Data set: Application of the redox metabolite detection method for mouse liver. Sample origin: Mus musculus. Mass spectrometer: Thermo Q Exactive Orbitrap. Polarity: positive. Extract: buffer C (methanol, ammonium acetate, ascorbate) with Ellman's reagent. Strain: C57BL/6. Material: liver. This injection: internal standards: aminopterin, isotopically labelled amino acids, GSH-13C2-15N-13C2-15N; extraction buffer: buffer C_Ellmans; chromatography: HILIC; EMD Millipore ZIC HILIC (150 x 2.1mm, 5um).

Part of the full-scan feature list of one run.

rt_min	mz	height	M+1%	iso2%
8.84	372.065	4.5e4	-	-
8.84	99.055	3.6e4	-	-
8.86	375.096	2.0e5	-	-
8.86	385.149	1.2e5	-	-
8.86	337.011	1.1e5	-	-
8.86	386.074	1.1e5	-	-
8.86	138.066	1.1e5	-	-
8.86	169.986	8.3e4	-	-
8.86	131.082	7.9e4	-	-
8.86	268.051	6.4e4	-	-
8.86	664.115	6.3e4	-	-
8.89	446.159	2.9e5	-	-
8.89	125.000	2.7e5	-	-
8.89	86.060	2.5e5	-	-
8.89	265.085	1.7e5	-	-
8.89	309.129	1.6e5	-	-
8.89	246.091	1.5e5	-	-
8.89	362.083	1.4e5	-	-
8.89	373.038	1.1e5	-	-
8.89	822.685	9.7e4	-	-
8.89	403.044	8.9e4	-	-
8.89	277.139	8.0e4	-	-
8.89	294.227	7.1e4	-	-
8.89	228.098	6.3e4	-	-
8.89	163.060	5.5e4	-	-
8.91	98.984	2.3e5	-	-
8.91	220.093	1.1e5	-	-
8.91	571.081	1.0e5	-	-
8.91	139.018	6.7e4	-	-
8.91	91.769	5.5e4	-	-
8.94	273.018	2.3e5	-	-
8.94	203.103	1.7e5	-	-
8.94	258.054	1.1e5	-	-
8.94	101.017	9.9e4	-	-
8.94	344.032	9.4e4	-	-
8.94	209.154	6.3e4	-	-
8.94	83.271	6.1e4	-	-
8.96	144.066	2.5e5	-	-
8.96	258.132	2.2e5	-	-
8.96	258.083	2.0e5	-	-
